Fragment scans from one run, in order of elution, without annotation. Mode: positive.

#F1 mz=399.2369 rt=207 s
very strong (> 60 %): [359.2192]
strong (25–60 %): [357.1999	360.2220]
medium (5–25 %): [132.0929	197.1327	265.1122	323.1990	339.1931	341.2056	356.2063	363.1850	381.2041	383.2087	397.1952]

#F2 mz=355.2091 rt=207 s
very strong (> 60 %): [127.0752	157.1031	159.1166	259.0988	271.0991	277.1113	283.2059	301.2112	347.2043	347.7091]
strong (25–60 %): [194.1104	197.1400	239.0671	300.1581]

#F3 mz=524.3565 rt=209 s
very strong (> 60 %): [356.2105]
strong (25–60 %): [356.7119]
medium (5–25 %): [338.1996	347.2049	347.7060	357.2135]
weak (≤ 5 %): [329.1915	338.7027	348.2080	357.7141	358.2112	365.2123	365.7108	376.7221]

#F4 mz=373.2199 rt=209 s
very strong (> 60 %): [356.2104]
strong (25–60 %): [193.0799	246.1228	355.1893	356.7068	357.1989]
medium (5–25 %): [191.0665	229.1222	231.0944	295.1645	297.1820	315.1932	338.1973	347.2080]

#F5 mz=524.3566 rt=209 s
very strong (> 60 %): [356.2101]
strong (25–60 %): [356.7118]
medium (5–25 %): [338.1992	347.2041	347.7061	357.2127]
weak (≤ 5 %): [329.1936	329.6941	338.7019	348.2058	357.7108	358.2082	365.2162	376.7257]

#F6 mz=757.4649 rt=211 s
very strong (> 60 %): [359.2191	417.2244	418.2256	421.1902]
strong (25–60 %): [360.2227	381.1990	419.2391	439.2001]
medium (5–25 %): [357.1983	417.1754	419.1758	422.1924	423.1974	711.4142]

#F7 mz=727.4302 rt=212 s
very strong (> 60 %): [389.1938]
strong (25–60 %): [390.1960	391.2052]
medium (5–25 %): [191.0667	199.0721	231.0990	245.1123	301.2177	325.1357	337.2370	343.1511	359.2168	360.2201	395.1798]

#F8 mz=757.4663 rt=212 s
very strong (> 60 %): [359.2174	417.2224]
strong (25–60 %): [360.2207	389.1921	418.2268	419.2388	421.1920]
medium (5–25 %): [191.0667	357.1971	387.2084	419.1757	422.1934	423.1992	439.2015]

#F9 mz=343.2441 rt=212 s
very strong (> 60 %): [341.2076]
strong (25–60 %): [149.0959	281.1907]
medium (5–25 %): [105.0669	150.0991	193.1041	197.1321	255.0915	265.1931	267.2103	283.2057	284.2112	299.1763	341.1718]

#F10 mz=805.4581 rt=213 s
very strong (> 60 %): [469.1808]
strong (25–60 %): [359.2141	470.1835]
medium (5–25 %): [351.1602	360.2257	375.1516	391.1586	399.2182	417.2215	419.1797	431.2034	435.1709	471.2321	473.2132]

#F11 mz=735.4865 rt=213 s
very strong (> 60 %): [359.2185	401.2283]
strong (25–60 %): [357.2059	360.2204	399.2126]
medium (5–25 %): [339.1920	381.1995	395.1816	396.1847	400.2155	402.2335	403.2418	404.2499	417.2215]

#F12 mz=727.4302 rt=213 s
very strong (> 60 %): [389.1937]
strong (25–60 %): [359.2181	390.1961	391.2054]
medium (5–25 %): [191.0676	231.1003	343.1536	355.1913	360.2205	379.1547	387.1526	392.2065	395.1808	405.2077]

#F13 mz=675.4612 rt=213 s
very strong (> 60 %): [359.2191]
strong (25–60 %): [357.2039]
medium (5–25 %): [341.2077	342.2108	343.2187	358.2060	360.2238]
weak (≤ 5 %): [215.1433	281.1508	339.1589	339.1931	341.1706	355.1855	356.2144]

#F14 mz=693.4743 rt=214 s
very strong (> 60 %): [357.2032]
strong (25–60 %): [358.2067	359.2203]
medium (5–25 %): [355.1891	373.1990]
weak (≤ 5 %): [159.1192	175.1093	341.2056	343.2277	350.1992	360.2227	374.2043	375.2087	691.4114]

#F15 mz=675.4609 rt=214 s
very strong (> 60 %): [357.2038]
strong (25–60 %): [281.1517	359.2180]
medium (5–25 %): [282.1559	341.2078	342.2107	343.2230	358.2051	360.2259	415.2113	417.2243]
weak (≤ 5 %): [267.2041	355.1851	399.2191]

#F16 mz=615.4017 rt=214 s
very strong (> 60 %): [281.1514]
strong (25–60 %): [357.2032]
medium (5–25 %): [282.1549	358.2059	359.2095]
weak (≤ 5 %): [127.0109	145.1073	157.0951	171.1246	265.2042	283.1555	283.1864	356.1830	357.1622]

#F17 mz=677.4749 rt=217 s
very strong (> 60 %): [357.2021]
strong (25–60 %): [359.2165]
medium (5–25 %): [281.1498	343.2239	355.1859	358.2068	360.2213	416.2090]
weak (≤ 5 %): [285.1848	285.2228	309.1815	325.1778	417.2192	419.2372]

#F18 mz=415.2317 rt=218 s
very strong (> 60 %): [178.0950	182.9958	195.0777	215.0647	338.2087	353.1610	355.1802	383.1844	398.2173	413.1888]
strong (25–60 %): [149.0579	245.1920	397.2718	401.1904]

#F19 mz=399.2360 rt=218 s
very strong (> 60 %): [339.1907	341.2068	343.2231	359.2169]
strong (25–60 %): [133.0647	169.1239	183.1169	253.1922	260.1577	282.2039	285.2131	333.2139	360.2224	370.2432]

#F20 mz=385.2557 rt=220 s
very strong (> 60 %): [343.2235]
strong (25–60 %): [303.1207	344.2232]
medium (5–25 %): [151.0374	157.1032	171.1158	203.0999	245.1177	323.1657	353.1698	355.1879	359.1897	361.2253	365.2262]

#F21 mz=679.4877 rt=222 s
very strong (> 60 %): [343.2242	357.2028]
strong (25–60 %): [358.2074	359.2180	361.2340]
medium (5–25 %): [261.1813	262.1841	280.1418	309.1805	310.1842	341.2104	344.2284	360.2194	362.2364]

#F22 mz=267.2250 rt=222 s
very strong (> 60 %): [123.1181	131.0815	143.0863	155.0813	169.1017	171.1174	181.1007	197.1337	211.1479	212.1511	225.1613	265.1909]
strong (25–60 %): [170.1090	183.1167]

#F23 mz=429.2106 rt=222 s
very strong (> 60 %): [157.1057	245.0617	263.1967	336.1961	351.1534	352.1709	395.1805	412.1890	414.1919]
strong (25–60 %): [195.1122	255.0801	283.1666	364.1621	415.2636]

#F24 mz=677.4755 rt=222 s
very strong (> 60 %): [357.2027]
strong (25–60 %): [343.2231	358.2062	359.2176	361.2332]
medium (5–25 %): [281.1546	297.1861	309.1809	339.1913	344.2228	355.1848	360.2234	401.2304	415.2058]

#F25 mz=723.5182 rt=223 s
very strong (> 60 %): [403.2438]
strong (25–60 %): [401.2290	404.2481]
medium (5–25 %): [343.1872	343.2222	344.2267	353.1783	355.1844	357.2005	375.2149	387.1776	389.1939	391.2085	402.2338]

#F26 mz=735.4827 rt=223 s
very strong (> 60 %): [357.2044	399.2140	401.2281]
strong (25–60 %): [343.2199	403.2450]
medium (5–25 %): [359.2212	367.2058	389.1917	391.2065	400.2113	402.2320	404.2495	415.2120	417.2219]

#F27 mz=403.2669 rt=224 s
very strong (> 60 %): [401.2296]
medium (5–25 %): [231.1810	261.1818	287.2357	323.2074	326.2122	337.1784	341.2073	343.2205	361.2329	383.2306	384.2232	387.1781	400.2175]

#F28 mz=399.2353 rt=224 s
very strong (> 60 %): [185.1287	299.1978	339.1933	359.2165	383.2236	397.1993]
strong (25–60 %): [215.0708	303.1937	324.2170	341.2082	342.2049	361.2401	381.2022	386.2097]

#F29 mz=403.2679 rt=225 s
very strong (> 60 %): [401.2311]
medium (5–25 %): [256.0755	260.1226	277.1414	329.1729	342.2106	357.2022	359.2224	361.2335	369.1989	383.2219	384.2256	385.2308	400.2155]

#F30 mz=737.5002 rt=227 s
very strong (> 60 %): [403.2451]
strong (25–60 %): [357.2036]
medium (5–25 %): [358.2055	359.2170	401.2295	402.2352	404.2488	417.2199]
weak (≤ 5 %): [343.2280	356.1852	373.1668	375.2146	399.2137	405.2419]

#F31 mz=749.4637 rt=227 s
very strong (> 60 %): [357.2038]
strong (25–60 %): [358.2042	415.2075]
medium (5–25 %): [337.1787	339.1880	359.2171	397.1956	413.1956	413.2733	415.2479	416.2176	417.2214	431.2049	437.1902]

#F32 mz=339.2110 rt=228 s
very strong (> 60 %): [283.1993	301.2144]
strong (25–60 %): [97.0651	127.0718	128.1237	133.0970	163.1128	187.1566	195.1036	196.1139	231.8803	266.1325	267.0422	337.2374]

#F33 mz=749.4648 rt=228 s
very strong (> 60 %): [357.2026]
strong (25–60 %): [415.2096	415.2427]
medium (5–25 %): [337.1782	339.1927	358.2076	359.2169	383.1832	397.1990	399.2131	416.2118	416.2485	417.2224	437.1897]

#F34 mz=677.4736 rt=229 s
very strong (> 60 %): [357.2041]
strong (25–60 %): [339.1918	343.2216	358.2045]
medium (5–25 %): [270.8930	283.2031	299.1995	340.1956	341.2093	342.2117	344.2273	359.2193	360.2196	365.1991]

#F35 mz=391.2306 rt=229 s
very strong (> 60 %): [191.0672]
strong (25–60 %): [245.1130	247.1279	303.1167]
medium (5–25 %): [133.1011	143.0848	166.0583	173.1273	201.0863	299.1999	317.2066	354.1962	354.7016	357.2038]

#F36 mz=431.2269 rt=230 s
very strong (> 60 %): [357.2013]
strong (25–60 %): [397.1990]
medium (5–25 %): [107.1085	202.0658	322.8888	333.0977	337.1783	338.1712	353.1689	354.1796	373.2510	398.1990	413.1810	415.2048]

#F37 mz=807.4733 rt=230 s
very strong (> 60 %): [415.2071]
strong (25–60 %): [355.1523	415.2400	437.1933]
medium (5–25 %): [295.1295	327.1613	337.1767	355.2221	356.1537	397.1987	398.2029	416.2127	417.2243	438.1878]

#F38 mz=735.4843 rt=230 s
very strong (> 60 %): [357.2026	399.2114]
strong (25–60 %): [340.1966	343.2213	400.2191	401.2281]
medium (5–25 %): [339.1922	341.2025	355.1453	358.2071	359.2171	402.2322	415.2137	418.2206]

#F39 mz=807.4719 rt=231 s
very strong (> 60 %): [355.1517	415.2090]
strong (25–60 %): [295.1303	416.2122]
medium (5–25 %): [296.1305	337.1773	338.1814	339.1937	356.1534	397.1978	398.2053	399.2109	417.2202	437.1898]

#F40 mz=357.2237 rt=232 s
very strong (> 60 %): [299.1995]
strong (25–60 %): [300.2025]
medium (5–25 %): [119.0848	133.1008	135.1147	157.1004	159.1182	169.1017	183.1150	211.1481	243.1376	253.1962	297.1840	355.1488]

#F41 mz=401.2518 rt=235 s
very strong (> 60 %): [399.2122]
strong (25–60 %): [301.1244	358.2137]
medium (5–25 %): [149.1331	287.2679	292.1284	294.1525	315.1937	323.1600	325.2066	339.1556	339.1936	341.2023	357.2039]

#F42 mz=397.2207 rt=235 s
very strong (> 60 %): [357.2020]
medium (5–25 %): [132.9957	140.0797	183.1167	196.0856	283.2067	300.2091	302.2191	314.1877	316.2001	332.6689	339.1516	358.2063	359.2095]

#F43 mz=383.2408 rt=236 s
very strong (> 60 %): [323.1949	341.2081]
strong (25–60 %): [134.1087	135.0829	159.0742	220.1306	227.1471	238.0900	273.1449	292.1241	342.2148	352.1562	381.1907	381.2662]

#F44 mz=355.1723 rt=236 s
very strong (> 60 %): [253.1933	295.1309	299.2042]
strong (25–60 %): [135.1151	159.1158	169.0986	197.1314	211.1080	243.1331	300.2083	317.2093	323.1595	337.1744	339.1901]

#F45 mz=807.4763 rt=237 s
very strong (> 60 %): [415.2093]
strong (25–60 %): [355.1513]
medium (5–25 %): [295.1304	296.1315	356.1537	416.2120]
weak (≤ 5 %): [247.0916	338.1843	339.1917	354.1429	357.1589	377.1318	397.1980	417.2174]

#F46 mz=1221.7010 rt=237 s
very strong (> 60 %): [377.1336]
strong (25–60 %): [378.1355	829.4089	830.4113]
medium (5–25 %): [295.1309	337.1816	379.1358	395.1815	437.1895	438.1900	827.3804	828.3964	831.4178]
weak (≤ 5 %): [104.9905]

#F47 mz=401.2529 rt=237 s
very strong (> 60 %): [399.2169]
strong (25–60 %): [323.1561	339.1582	341.2066	343.2213	358.2037	359.2063	360.2245]
medium (5–25 %): [166.0966	197.1344	227.1378	284.1304	296.1348	326.2613]

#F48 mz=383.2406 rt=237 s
very strong (> 60 %): [149.0989	155.0838	273.1459	323.1995	341.2092	343.2226]
strong (25–60 %): [93.0741	101.0052	107.0856	139.0734	161.1284	232.0462	253.0681	304.1913]

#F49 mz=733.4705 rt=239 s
very strong (> 60 %): [399.2144	401.2286]
strong (25–60 %): [402.2331]
medium (5–25 %): [252.0751	307.1205	339.1932	355.1856	357.2045	358.2033	375.2155	398.2114	400.2198	403.2383	415.2040]

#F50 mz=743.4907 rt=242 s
very strong (> 60 %): [383.2210]
strong (25–60 %): [384.2237]
medium (5–25 %): [123.9616	303.1149	323.1969	375.2080	385.2334	386.2408	391.2047	393.2270]
weak (≤ 5 %): [187.0397	364.6960	366.1605	371.1961]

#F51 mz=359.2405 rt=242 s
very strong (> 60 %): [299.2006	357.2045]
strong (25–60 %): [107.0846	177.0921	185.0954	211.1447	241.1543	255.2122	281.1496	281.1870	283.2019	301.2224	339.1890	342.2174]

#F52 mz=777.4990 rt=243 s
very strong (> 60 %): [401.2294]
strong (25–60 %): [402.2341]
medium (5–25 %): [339.1920	399.2143	400.2148	403.2392]
weak (≤ 5 %): [173.0191	213.1627	292.1146	329.1210	355.1534	414.2064	414.2767	775.4322]

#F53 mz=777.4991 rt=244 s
very strong (> 60 %): [401.2296]
medium (5–25 %): [399.2115	400.2135	402.2331]
weak (≤ 5 %): [169.0249	252.0685	379.1855	396.1764	401.1107	401.3146	413.1856	415.2004	441.2947	475.2280]

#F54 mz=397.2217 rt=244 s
very strong (> 60 %): [301.2131	337.1734	339.1924	359.2190	361.2353]
strong (25–60 %): [121.1046	171.1190	173.1449	175.0405	193.1344	263.1808	317.1990	323.1342	377.1822]

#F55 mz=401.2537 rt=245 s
very strong (> 60 %): [399.2138]
strong (25–60 %): [359.2188]
medium (5–25 %): [182.1589	209.1406	239.7657	276.9449	311.1187	315.1943	339.1888	342.2054	360.2219	385.2307	387.2721	394.0050]

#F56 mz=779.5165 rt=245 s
very strong (> 60 %): [401.2283]
strong (25–60 %): [402.2348]
medium (5–25 %): [213.0522	311.0766	324.0040	332.1710	341.1817	360.2141	367.2079	391.1939	399.2119	403.2390	591.7342	659.8031]

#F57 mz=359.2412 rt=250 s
very strong (> 60 %): [171.1179	265.1946	283.2029	301.2168	341.2084	343.2262]
strong (25–60 %): [181.1003	183.1218	197.1325	213.1332	223.1477	235.1476	239.1802	344.2268]

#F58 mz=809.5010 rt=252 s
very strong (> 60 %): [447.2019	465.2147]
strong (25–60 %): [267.2118	285.2216	383.1867	387.1827	401.1993	419.2069	466.2193]
medium (5–25 %): [159.1178	286.2224	365.1789	369.1701	385.2351]

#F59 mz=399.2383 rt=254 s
very strong (> 60 %): [285.2215]
strong (25–60 %): [267.2085	382.2218	383.1919	397.1950]
medium (5–25 %): [131.0859	137.1321	155.0852	159.1158	183.1140	185.1388	283.2024	342.2347	381.2035]

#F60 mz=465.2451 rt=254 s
very strong (> 60 %): [385.2337]
strong (25–60 %): [386.2386]
medium (5–25 %): [279.0343	285.2217	387.2390]
weak (≤ 5 %): [131.0859	137.1368	175.1060	287.1563	294.0833	315.1535	331.2065	387.1823	419.1411]

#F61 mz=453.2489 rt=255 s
very strong (> 60 %): [385.2337]
strong (25–60 %): [386.2367]
medium (5–25 %): [90.9797	217.0932	320.1572	323.1942	337.1742	358.8323	373.0295	391.1703	401.2055	414.2673	421.7406	434.2837]

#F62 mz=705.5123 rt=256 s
very strong (> 60 %): [343.2241]
strong (25–60 %): [385.2345]
medium (5–25 %): [117.0678	224.1628	277.7890	325.2134	339.1888	341.2078	344.2261	345.2021	345.2366	356.1122	386.2358	421.2218]

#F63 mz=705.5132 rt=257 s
very strong (> 60 %): [343.2240]
strong (25–60 %): [339.1912	385.2310]
medium (5–25 %): [267.2115	323.1940	341.2074	342.1737	344.2275	345.1752	347.1497	359.2129	386.2377	387.2485	452.2803]

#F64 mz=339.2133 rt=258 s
very strong (> 60 %): [301.2142	319.2266	337.1048	337.2374]
strong (25–60 %): [133.0662	167.1054	185.1337	193.1201	196.1209	244.1883	265.1928	281.1921	303.2416	337.1746]

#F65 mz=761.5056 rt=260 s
very strong (> 60 %): [385.2329	399.2148]
medium (5–25 %): [239.1410	284.2134	325.2149	339.1547	339.1949	343.2240	386.2358	391.2096	400.2187	401.2257	402.2311	403.2529]

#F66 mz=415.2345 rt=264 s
very strong (> 60 %): [323.1619	381.2027]
strong (25–60 %): [337.1757	339.1924	353.1724	355.1821	382.2091	413.1917]
medium (5–25 %): [297.1467	321.1830	383.1796	397.1957	398.1968	413.2638]

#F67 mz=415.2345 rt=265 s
very strong (> 60 %): [323.1619	381.2031]
strong (25–60 %): [321.1848	337.1783	339.1919	353.1697	355.1855	382.2072	383.1859	384.1855]
medium (5–25 %): [297.1496	324.1648	325.1698	356.1922]

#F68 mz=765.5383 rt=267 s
very strong (> 60 %): [385.2342]
strong (25–60 %): [386.2362	403.2422]
medium (5–25 %): [325.2113	341.2080	342.2149	387.2460	399.2162	401.2277	402.2325	404.2502]
weak (≤ 5 %): [404.1080	405.1807	407.1735]

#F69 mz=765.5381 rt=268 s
very strong (> 60 %): [385.2351]
strong (25–60 %): [386.2384	403.2452]
medium (5–25 %): [325.2121	340.2022	341.2104	355.1926	369.2349	399.2111	401.2261	402.2320	404.2470]
weak (≤ 5 %): [267.2125	419.2102]

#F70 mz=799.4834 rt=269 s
very strong (> 60 %): [437.1916]
strong (25–60 %): [405.1647	438.1950]
medium (5–25 %): [211.1128	337.1758	361.1690	385.2327	386.2416	401.1652	435.1773	436.1780	439.2049	612.8520	722.4163]

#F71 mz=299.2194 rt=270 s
very strong (> 60 %): [133.1003	199.1501]
strong (25–60 %): [107.0854	119.0868	129.0668	131.0839	135.1161	149.0950	159.1139	171.1168	183.1152	197.1346	211.1453	253.1922]

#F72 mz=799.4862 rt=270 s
very strong (> 60 %): [437.1910]
strong (25–60 %): [405.1622	438.1928]
medium (5–25 %): [297.1454	337.1797	355.1843	359.1683	377.1662	385.2356	401.2021	403.2411	406.1642	439.1872	441.3022]

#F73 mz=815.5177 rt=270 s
very strong (> 60 %): [385.2336	453.2209]
medium (5–25 %): [246.0321	315.1951	325.2140	386.2376	387.2409	441.2984	452.3561	454.2242]
weak (≤ 5 %): [229.1533	448.2114	631.3233	631.7983]

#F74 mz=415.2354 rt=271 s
very strong (> 60 %): [323.1606	381.2016]
strong (25–60 %): [321.1820	355.1865	382.2040	383.1830]
medium (5–25 %): [297.1479	322.1816	325.1760	337.1757	338.1818	384.1828	397.1996	398.1998]

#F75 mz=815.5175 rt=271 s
very strong (> 60 %): [385.2350]
strong (25–60 %): [453.2202]
medium (5–25 %): [325.2129	386.2366	387.2368	454.2258]
weak (≤ 5 %): [137.0573	257.0710	383.1778	388.2447	448.2056	453.1541	459.2468	813.3923]

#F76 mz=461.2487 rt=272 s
very strong (> 60 %): [385.2347]
strong (25–60 %): [386.2385]
medium (5–25 %): [187.1523	242.9395	243.2100	267.2105	294.0653	296.0957	325.2158	326.2165	339.1546	342.0668	399.1619	445.1615]

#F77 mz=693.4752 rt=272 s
very strong (> 60 %): [331.1874	385.2347]
strong (25–60 %): [386.2363]
medium (5–25 %): [164.0801	173.0867	205.0815	245.1132	313.1784	314.1765	325.2098	332.1916	333.2042	385.2979	387.2430]

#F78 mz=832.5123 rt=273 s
very strong (> 60 %): [385.2350	470.2111]
strong (25–60 %): [386.2350]
medium (5–25 %): [170.1022	197.1391	325.2108	376.8359	399.1591	401.2311	426.2292	447.1912	471.2126	472.2211	473.1682]

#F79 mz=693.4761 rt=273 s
very strong (> 60 %): [331.1862	385.2332]
strong (25–60 %): [386.2387]
medium (5–25 %): [218.1234	245.1140	252.2003	267.2059	313.1785	325.2117	329.1988	332.1904	333.1924	387.2359	599.1488]

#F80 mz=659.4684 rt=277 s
very strong (> 60 %): [341.2078]
strong (25–60 %): [342.2115]
medium (5–25 %): [343.2208	344.2332	359.2159]
weak (≤ 5 %): [109.1186	259.8668	274.0634	292.9061	294.1880	339.2004	363.2098	445.1648	657.3849]

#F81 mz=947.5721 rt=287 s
very strong (> 60 %): [485.2498]
strong (25–60 %): [365.2064]
medium (5–25 %): [255.2097	265.1944	283.2045	301.2163	325.2128	326.2175	343.2221	425.2292	426.2336	486.2525	487.2590	489.2832]

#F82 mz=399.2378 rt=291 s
very strong (> 60 %): [265.1924	283.2044	325.2135]
strong (25–60 %): [223.1451	301.2120	331.1819	361.2355	385.2356	397.2017]
medium (5–25 %): [153.0894	181.1020	239.1760	341.1408	352.6848]

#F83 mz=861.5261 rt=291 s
very strong (> 60 %): [365.2060	485.2495]
strong (25–60 %): [399.2122	486.2533]
medium (5–25 %): [255.2126	265.1948	283.2084	325.2160	397.2812	400.2203	401.2293	425.2299	426.2365	487.2540]

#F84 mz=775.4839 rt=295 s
very strong (> 60 %): [399.2145]
strong (25–60 %): [400.2174]
medium (5–25 %): [339.1927	401.2216]
weak (≤ 5 %): [283.2013	314.1757	340.1959	357.1971	362.9264	366.2086	402.2326	485.2465	486.2703	650.3447]

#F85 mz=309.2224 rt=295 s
very strong (> 60 %): [149.0928	207.0979]
medium (5–25 %): [150.0966	166.0987	167.1028	208.1014	209.1032	221.1123	233.1896	235.1266	268.2314	291.1954	292.1964	307.1584]

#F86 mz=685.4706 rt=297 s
very strong (> 60 %): [399.2141]
strong (25–60 %): [309.2036]
medium (5–25 %): [207.0984	310.2077	339.1921	396.2051	400.2178]
weak (≤ 5 %): [291.1923	311.2041	313.1839	396.7082	397.2014	401.2182	402.2238]

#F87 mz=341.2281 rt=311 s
very strong (> 60 %): [283.2032]
strong (25–60 %): [145.1047	187.1449	197.1276	201.1243	213.1332	265.1964	284.2055	285.2146	339.1911]
medium (5–25 %): [183.1244	204.8836	224.1456	227.1470]

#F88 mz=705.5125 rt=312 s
very strong (> 60 %): [325.2141]
strong (25–60 %): [341.2079]
medium (5–25 %): [307.2260	323.2042	326.2140	327.2163	343.1880	383.2184	385.2293	403.2442	403.2979	404.2560	463.2316	566.9033]

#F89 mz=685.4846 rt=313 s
very strong (> 60 %): [325.2122]
strong (25–60 %): [385.2342]
medium (5–25 %): [95.0870	279.9896	326.2157	344.2281	357.2428	383.2178	386.2357	419.0857	491.6812	498.9305	557.3215	569.1367]

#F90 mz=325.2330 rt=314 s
very strong (> 60 %): [267.2092]
strong (25–60 %): [211.1510	225.1662	277.1772]
medium (5–25 %): [145.0973	159.1188	173.1297	197.1333	224.1543	265.1975	285.2042	285.2766	307.1966	309.1632]

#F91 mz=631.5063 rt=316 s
very strong (> 60 %): [327.2284]
medium (5–25 %): [249.1169	325.2125	328.2319	329.2333	378.1438]
weak (≤ 5 %): [140.9662	268.9466	297.2174	299.8544	307.1584	328.1505	374.1689	385.2385]

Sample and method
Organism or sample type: Cyanobacteria
Instrument: maXis
Preparation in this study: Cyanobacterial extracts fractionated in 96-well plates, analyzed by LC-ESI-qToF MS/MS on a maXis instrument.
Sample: method: LC-ESI-qToF MS/MS, maXis
Dataset: Cyanobacteria
MassIVE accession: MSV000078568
